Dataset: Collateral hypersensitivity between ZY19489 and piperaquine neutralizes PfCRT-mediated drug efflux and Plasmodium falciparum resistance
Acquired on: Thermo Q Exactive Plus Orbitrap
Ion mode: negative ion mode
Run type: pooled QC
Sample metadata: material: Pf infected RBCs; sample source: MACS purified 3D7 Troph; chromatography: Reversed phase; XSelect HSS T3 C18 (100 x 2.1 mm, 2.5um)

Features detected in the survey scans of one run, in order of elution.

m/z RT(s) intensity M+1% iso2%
346.242 1210 9.0e4 - -
331.233 1210 8.0e4 - -
491.314 1210 7.9e4 - -
317.141 1210 7.6e4 - -
313.080 1210 7.2e4 - -
389.282 1210 6.8e4 - -
436.319 1210 5.9e4 - -
304.169 1211 1.8e5 - -
258.198 1211 1.4e5 - -
376.251 1211 1.4e5 - -
351.207 1211 1.2e5 - -
375.251 1211 1.1e5 - -
644.962 1211 1.0e5 - -
484.450 1211 9.4e4 - -
466.375 1211 8.3e4 - -
454.355 1211 7.8e4 - -
430.282 1211 7.1e4 - -
565.424 1211 7.0e4 - -
415.300 1211 6.8e4 - -
349.287 1211 6.5e4 - -
279.209 1211 4.9e5 20 -
455.423 1211 1.9e5 28 -
314.271 1211 1.8e5 - -
344.201 1211 1.2e5 - -
257.177 1211 8.6e4 - -
495.309 1211 7.2e4 - -
420.325 1211 7.0e4 - -
365.318 1211 6.3e4 - -
432.301 1211 6.3e4 - -
335.272 1212 4.6e5 19 -
372.288 1212 3.2e5 - -
351.303 1212 1.7e5 - -
331.217 1212 1.2e5 - -
342.266 1212 1.0e5 - -
496.413 1212 8.9e4 - -
356.265 1212 8.6e4 - -
511.377 1212 7.3e4 - -
420.296 1212 7.2e4 - -
439.275 1213 2.7e5 27 31
464.322 1213 2.0e5 - -
334.217 1213 1.4e5 - -
327.266 1213 9.6e4 - -
489.276 1213 9.0e4 - -
432.277 1213 8.8e4 - -
426.299 1213 8.5e4 - -
443.270 1213 6.7e4 - -
455.278 1213 6.6e4 - -
320.201 1213 5.4e5 16 33
264.198 1213 5.0e5 18 -
288.219 1213 3.6e5 - -
326.199 1213 2.8e5 - -
263.166 1213 2.1e5 - -
489.214 1213 1.6e5 - -
571.167 1213 1.4e5 - -
337.228 1213 9.5e4 - -
481.366 1213 9.5e4 - -
383.265 1213 6.1e4 - -
418.262 1213 5.8e4 - -
365.282 1214 4.6e5 20 -
335.235 1214 2.6e5 - -
403.256 1214 2.1e5 - -
269.213 1214 1.2e5 - -
398.219 1214 7.2e4 - -
363.243 1214 6.8e4 - -
256.237 1214 6.3e4 - -
479.387 1215 3.8e5 29 -
433.347 1215 2.9e5 23 -
451.319 1215 2.6e5 25 -
334.288 1215 2.1e5 - -
413.198 1215 1.8e5 - -
380.293 1215 1.7e5 - -
368.201 1215 1.7e5 - -
431.293 1215 1.6e5 - -
473.397 1215 8.9e4 - -
436.272 1215 8.8e4 - -
304.193 1215 7.3e4 - -
261.198 1215 6.9e4 - -
612.571 1215 6.1e4 - -
465.299 1215 3.8e5 25 -
265.193 1215 9.5e4 - -
350.218 1215 8.5e4 - -
352.265 1215 7.8e4 - -
346.252 1215 7.2e4 - -
349.222 1215 6.6e4 - -
413.376 1215 6.6e4 - -
432.351 1215 5.9e4 - -
338.271 1216 3.0e5 21 -
294.208 1216 3.0e5 20 -
373.236 1216 1.6e5 - -
279.234 1216 1.2e5 - -
349.191 1216 1.0e5 - -
294.245 1216 9.6e4 - -
556.471 1216 9.2e4 - -
358.240 1216 7.7e4 - -
345.277 1216 6.5e4 - -
493.403 1216 5.8e4 - -
453.299 1216 3.6e5 24 -
448.308 1216 2.5e5 29 -
329.282 1216 2.1e5 - -
313.214 1216 1.9e5 - -
429.254 1216 1.2e5 - -
367.214 1216 9.7e4 - -
399.305 1216 7.1e4 - -
386.293 1216 7.1e4 - -
285.219 1216 6.6e4 - -
429.371 1217 1.6e5 - -
415.268 1217 7.1e4 - -
464.303 1217 5.2e5 29 -
296.224 1217 3.9e5 19 -
416.265 1217 1.7e5 - -
378.267 1217 1.3e5 - -
508.413 1217 1.1e5 - -
358.280 1217 8.2e4 - -
313.240 1217 8.1e4 - -
421.249 1217 7.7e4 - -
406.280 1217 7.7e4 - -
346.217 1217 7.5e4 - -
360.277 1217 6.9e4 - -
306.185 1217 6.8e4 - -
484.377 1218 4.3e5 25 -
465.371 1218 3.9e5 28 -
281.224 1218 2.8e5 - -
361.251 1218 2.5e5 - -
470.361 1218 7.3e4 - -
497.325 1218 6.7e4 - -
442.330 1218 6.4e4 - -
352.214 1218 6.3e4 - -
487.319 1218 5.8e4 - -
380.246 1219 6.1e5 26 -
429.298 1219 4.3e5 25 13
405.254 1219 3.4e5 - -
332.201 1219 2.4e5 - -
460.333 1219 2.4e5 - -
438.360 1219 1.5e5 - -
449.082 1219 1.4e5 - -
407.251 1219 1.1e5 - -
334.198 1219 7.3e4 - -
359.272 1219 7.2e4 - -
345.196 1219 7.2e4 - -
424.356 1219 6.6e4 - -
403.262 1219 6.1e4 - -
285.208 1219 2.2e5 - -
449.175 1219 2.1e5 - -
459.204 1219 2.0e5 - -
388.228 1219 1.4e5 - -
434.293 1219 1.2e5 - -
413.276 1219 9.5e4 - -
330.266 1219 8.9e4 - -
326.244 1219 8.7e4 - -
343.298 1219 7.7e4 - -
396.324 1219 7.1e4 - -
475.235 1219 6.8e4 - -
451.172 1219 6.4e4 - -
715.514 1219 6.1e4 - -
491.291 1219 6.0e4 - -
336.303 1219 6.0e4 - -
377.295 1220 2.4e5 22 36
277.229 1220 1.7e5 - -
390.267 1220 1.5e5 - -
386.304 1220 1.5e5 - -
446.293 1220 1.4e5 - -
569.511 1220 1.2e5 - -
630.562 1220 1.2e5 - -
386.212 1220 1.0e5 - -
350.254 1220 8.8e4 - -
835.537 1220 8.6e4 - -
434.256 1220 7.5e4 - -
347.248 1220 7.5e4 - -
486.429 1220 7.1e4 - -
375.261 1220 7.0e4 - -
371.256 1220 4.8e5 - -
408.277 1220 4.2e5 28 -
347.212 1220 1.8e5 - -
426.243 1220 1.2e5 - -
441.254 1220 6.9e4 - -
414.243 1220 6.8e4 - -
484.450 1220 6.3e4 - -
302.190 1221 5.0e5 19 34
345.233 1221 3.3e5 17 32
377.259 1221 2.1e5 - -
257.213 1221 1.1e5 - -
313.222 1221 1.1e5 - -
398.312 1221 9.2e4 - -
533.434 1221 8.8e4 - -
410.377 1221 6.5e4 - -
473.279 1221 6.5e4 - -
387.324 1221 6.5e4 - -
435.288 1221 6.7e5 23 -
449.304 1221 5.3e5 26 -
568.508 1221 3.4e5 - -
430.330 1221 2.4e5 - -
309.256 1221 2.3e5 - -
383.329 1221 1.2e5 - -
407.282 1221 1.1e5 - -
308.201 1221 1.1e5 - -
370.264 1221 1.0e5 - -
401.267 1221 1.0e5 - -
388.283 1221 7.8e4 - -
485.280 1221 7.7e4 - -
471.265 1221 7.4e4 - -
509.325 1221 7.2e4 - -
349.228 1221 6.8e4 - -
379.256 1221 6.6e4 - -
257.177 1221 5.8e4 - -
341.282 1222 1.3e5 - -
268.156 1222 7.9e4 - -
382.281 1222 7.8e4 - -
439.275 1223 5.4e5 27 34
272.224 1223 3.4e5 19 -
461.304 1223 2.0e5 - -
485.234 1223 1.5e5 - -
255.209 1223 1.4e5 - -
417.254 1223 1.1e5 - -
420.265 1223 1.1e5 - -
449.340 1223 1.0e5 - -
497.397 1223 1.0e5 - -
300.238 1223 8.1e4 - -
442.302 1223 6.5e4 - -
416.278 1223 2.6e5 - -
439.356 1223 2.1e5 28 -
429.326 1223 2.1e5 - -
509.361 1223 1.9e5 - -
424.272 1223 1.9e5 - -
347.272 1223 1.6e5 - -
444.309 1223 1.5e5 - -
445.322 1223 1.5e5 - -
537.429 1223 1.2e5 - -
418.293 1223 9.7e4 - -
417.290 1223 9.4e4 - -
580.435 1223 9.2e4 - -
381.241 1223 8.3e4 - -
419.270 1223 7.0e4 - -
331.240 1223 6.5e4 - -
431.323 1223 5.8e4 - -
305.177 1224 3.5e5 20 -
443.387 1224 3.0e5 30 -
459.301 1224 1.4e5 - -
384.233 1224 1.4e5 - -
410.304 1224 1.2e5 - -
624.498 1224 9.8e4 - -
505.330 1224 9.5e4 - -
376.233 1224 5.5e5 13 -
334.240 1224 5.3e5 22 -
375.237 1224 2.6e5 - -
370.273 1224 1.4e5 - -
529.349 1224 1.3e5 - -
619.438 1224 1.2e5 - -
277.182 1224 1.0e5 - -
285.227 1224 7.3e4 - -
366.197 1224 5.9e4 - -
554.528 1225 2.8e5 34 -
398.256 1225 1.9e5 - -
417.326 1225 6.2e4 - -
288.219 1225 2.7e5 - -
441.371 1225 1.9e5 26 -
307.160 1225 1.8e5 - -
416.303 1225 1.6e5 - -
494.398 1225 1.5e5 34 -
414.335 1225 9.7e4 - -
400.272 1225 8.5e4 - -
418.244 1225 8.2e4 - -
399.360 1225 7.0e4 - -
397.272 1226 5.0e5 22 -
346.261 1226 4.3e5 19 16
353.319 1226 2.9e5 26 -
336.303 1226 1.4e5 - -
304.193 1226 7.2e4 - -
348.196 1226 6.6e4 - -
257.167 1226 6.5e4 - -
466.319 1226 6.4e4 - -
428.267 1226 6.2e4 - -
459.289 1226 5.8e4 - -
262.182 1227 4.2e5 21 -
466.366 1227 3.5e5 29 -
415.355 1227 3.5e5 24 -
333.233 1227 3.1e5 - -
392.246 1227 3.1e5 31 -
417.298 1227 1.0e5 - -
457.292 1227 1.0e5 - -
320.182 1227 9.5e4 - -
369.314 1227 9.3e4 - -
427.355 1227 8.9e4 - -
405.291 1227 6.9e4 - -
442.330 1227 6.2e4 - -
386.312 1227 6.0e4 - -
368.201 1227 5.9e4 - -
484.414 1227 6.5e5 29 -
479.314 1227 5.0e5 27 -
554.492 1227 1.8e5 36 -
422.293 1227 1.7e5 - -
297.256 1227 1.2e5 - -
460.369 1227 9.7e4 - -
335.230 1227 9.3e4 - -
410.293 1227 8.4e4 - -
422.340 1227 6.6e4 - -
386.276 1228 7.7e4 - -
375.243 1228 4.7e5 21 31
336.256 1228 2.2e5 - -
420.277 1228 1.8e5 - -
441.291 1228 1.5e5 45 -
433.358 1228 1.2e5 - -
291.180 1228 9.8e4 - -
525.429 1228 7.9e4 - -
381.314 1228 7.7e4 - -
279.245 1228 6.7e4 - -
465.299 1229 4.8e5 25 -
457.330 1229 2.0e5 - -
441.254 1229 1.0e5 - -
375.280 1229 9.2e4 - -
508.413 1229 9.0e4 - -
364.262 1229 8.8e4 - -
470.398 1229 7.4e4 - -
458.269 1229 7.0e4 - -
482.314 1229 6.8e4 - -
456.391 1229 6.1e4 - -
424.345 1230 5.7e5 28 -
320.224 1230 4.4e5 21 -
437.340 1230 3.4e5 25 -
467.387 1230 1.6e5 - -
408.260 1230 1.5e5 - -
390.339 1230 1.4e5 - -
407.264 1230 7.7e4 - -
332.225 1230 4.6e5 21 -
335.212 1230 3.4e5 - -
405.315 1230 3.1e5 21 -
315.255 1230 1.2e5 - -
350.254 1230 8.1e4 - -
391.262 1230 6.7e4 - -
257.213 1230 6.5e4 - -
422.255 1230 6.1e4 - -
446.276 1231 3.4e5 18 -
384.277 1231 1.8e5 - -
445.279 1231 1.5e5 - -
337.209 1231 1.1e5 - -
410.365 1231 8.8e4 - -
380.293 1231 8.6e4 - -
379.275 1231 6.7e4 - -
426.243 1231 6.6e4 - -
271.192 1231 6.4e4 - -
404.282 1231 5.4e5 27 -
440.259 1231 3.5e5 30 35
323.272 1232 2.7e5 21 -
405.277 1232 2.4e5 - -
298.240 1232 2.3e5 21 29
254.177 1232 1.2e5 - -
454.339 1232 1.1e5 - -
366.278 1232 7.0e4 - -
540.403 1232 6.0e4 - -
321.220 1232 5.9e4 - -
467.278 1232 5.9e4 - -
465.307 1232 5.8e4 - -
423.288 1232 2.8e5 23 -
374.235 1232 1.8e5 - -
537.393 1232 1.4e5 - -
369.249 1232 9.5e4 - -
404.222 1232 7.0e4 - -
378.230 1233 2.5e5 27 -
326.199 1233 1.8e5 - -
316.170 1233 1.3e5 - -
475.319 1233 1.1e5 - -
443.270 1233 8.0e4 - -
295.240 1233 7.2e4 - -
523.377 1234 5.9e5 34 -
254.250 1234 2.8e5 - -
467.314 1234 1.6e5 - -
462.306 1234 1.3e5 - -
414.316 1234 1.1e5 - -
437.376 1234 1.0e5 - -
393.255 1234 9.9e4 - -
408.241 1234 7.0e4 - -
433.346 1234 6.2e4 - -
419.294 1234 5.4e5 20 -
407.293 1234 3.5e5 26 -
433.309 1234 3.2e5 29 -
371.329 1234 2.7e5 26 -
401.259 1234 2.7e5 - -
362.235 1234 2.4e5 22 -
463.302 1234 2.4e5 - -
493.330 1234 1.6e5 - -
362.271 1234 1.1e5 - -
507.345 1234 9.6e4 - -
477.371 1234 9.2e4 - -
469.285 1234 8.8e4 - -
290.177 1234 8.6e4 - -
375.261 1234 7.2e4 - -
391.298 1234 6.6e4 - -
283.219 1234 6.4e4 - -
418.299 1234 6.3e4 - -
416.314 1234 6.2e4 - -
481.403 1235 6.8e5 31 -
414.299 1235 4.8e5 33 -
398.293 1235 2.3e5 - -
366.266 1235 1.9e5 - -
486.393 1235 9.0e4 - -
374.248 1235 8.7e4 - -
320.201 1235 8.5e4 - -
426.288 1235 7.4e4 - -
496.341 1235 6.6e4 - -
676.165 1235 6.5e4 - -
358.240 1235 6.4e4 - -
